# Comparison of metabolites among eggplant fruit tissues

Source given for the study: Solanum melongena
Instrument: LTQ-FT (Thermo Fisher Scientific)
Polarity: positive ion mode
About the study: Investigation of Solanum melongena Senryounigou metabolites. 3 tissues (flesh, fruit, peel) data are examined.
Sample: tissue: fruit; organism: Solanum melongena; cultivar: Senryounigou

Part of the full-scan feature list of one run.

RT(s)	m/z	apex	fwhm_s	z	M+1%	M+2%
2497	726.507	2.2e3	60	-	-	-
2497	1124.739	1.7e3	22	-	-	-
2497	935.650	1.5e3	53	-	-	-
2497	1104.678	7.2e2	19	-	-	-
2497	810.482	6.9e2	30	-	-	-
2499	728.523	2.3e3	29	-	-	-
2499	834.540	1.1e3	43	-	-	-
2499	739.525	1.1e3	24	-	-	-
2499	760.523	8.7e2	22	-	-	-
2499	391.287	8.1e2	40	-	-	-
2499	727.527	7.7e2	22	-	-	-
2499	1103.757	7.4e2	32	-	-	-
2499	1120.783	6.9e2	42	-	-	-
2499	1120.642	5.6e2	22	-	-	-
2502	1123.709	3.3e3	60	1	69	-
2502	571.472	2.3e3	68	-	-	-
2502	757.558	1.8e3	61	-	-	-
2502	810.873	1.6e3	75	2	51	-
2502	1101.826	9.4e2	59	-	-	-
2502	405.197	8.6e2	38	-	-	-
2502	610.247	8.0e2	24	-	-	-
2502	295.222	7.0e2	16	-	-	-
2502	378.012	6.7e2	42	-	-	-
2502	738.565	6.6e2	33	-	-	-
2505	934.646	2.4e3	58	-	-	-
2505	1139.697	1.9e3	87	1	82	-
2505	1123.592	1.6e3	51	1	61	-
2505	727.510	1.5e3	22	-	-	-
2505	810.942	1.5e3	102	-	-	-
2505	1118.857	1.2e3	84	-	-	-
2505	382.029	1.2e3	49	-	-	-
2505	1123.777	1.2e3	28	-	-	-
2505	810.394	1.1e3	48	-	-	-
2505	810.326	1.0e3	46	-	-	-
2505	743.433	6.6e2	19	-	-	-
2505	551.333	5.9e2	30	-	-	-
2507	378.039	2.9e3	26	-	-	-
2507	584.418	2.1e3	14	-	-	-
2507	760.513	1.5e3	38	-	-	-
2507	117.589	9.3e2	48	-	-	-
2507	377.044	8.0e2	29	-	-	-
2507	540.594	7.4e2	22	-	-	-
2507	810.349	7.2e2	48	-	-	-
2507	701.496	4.5e2	25	-	-	-
2510	583.415	3.3e3	16	-	-	-
2510	708.468	1.8e3	132	-	-	-
2510	683.464	1.4e3	44	-	-	-
2513	266.233	1.0e3	44	-	-	-
2513	1133.792	1.0e3	66	-	-	-
2513	711.518	6.5e2	18	-	-	-
2516	541.281	2.2e3	18	-	-	-
2516	745.490	1.0e3	13	-	-	-
2516	688.500	1.0e3	47	-	-	-
2516	609.243	1.0e3	68	-	-	-
2516	188.017	8.0e2	27	-	-	-
2516	685.448	7.8e2	27	-	-	-
2516	709.499	5.8e2	18	-	-	-
2518	611.288	1.2e3	50	-	-	-
2518	758.569	1.1e3	56	-	-	-
2518	709.447	8.9e2	26	-	-	-
2518	685.513	7.9e2	16	-	-	-
2518	626.279	7.6e2	26	-	-	-
2518	625.248	6.8e2	18	-	-	-
2518	236.179	5.2e2	21	-	-	-
2521	378.016	2.2e3	79	-	-	-
2521	482.324	1.6e3	15	-	-	-
2521	189.015	7.8e2	46	-	-	-
2521	391.275	5.6e2	13	-	-	-
2523	377.041	1.8e3	66	-	-	-
2523	810.897	1.3e3	75	-	-	-
2523	1132.657	9.7e2	20	-	-	-
2523	235.186	9.6e2	12	-	-	-
2523	521.304	9.4e2	14	-	-	-
2525	1118.776	2.5e3	35	-	-	-
2525	559.855	9.5e2	10	-	-	-
2525	236.178	5.8e2	55	-	-	-
2528	173.444	1.2e3	23	-	-	-
2528	376.047	1.1e3	18	-	-	-
2528	308.001	9.6e2	35	-	-	-
2528	1140.564	9.2e2	38	-	-	-
2528	744.512	6.5e2	35	-	-	-
2530	520.378	2.3e3	30	-	-	-
2530	376.019	2.1e3	51	-	-	-
2530	521.306	2.0e3	23	-	-	-
2530	260.159	1.9e3	23	-	-	-
2530	260.175	1.8e3	18	-	-	-
2530	260.161	1.7e3	16	-	-	-
2530	810.440	1.7e3	134	-	-	-
2530	810.461	1.7e3	45	2	70	-
2530	724.492	1.6e3	91	-	-	-
2530	1102.753	1.4e3	72	-	-	-
2530	521.381	1.4e3	28	-	-	-
2530	1132.789	1.3e3	51	-	-	-
2530	173.445	1.1e3	20	-	-	-
2530	117.589	9.1e2	48	-	-	-
2530	723.497	8.9e2	22	-	-	-
2530	173.447	7.6e2	23	-	-	-
2530	376.053	7.0e2	52	-	-	-
2530	173.441	5.3e2	18	-	-	-
2532	540.947	3.3e3	81	-	-	-
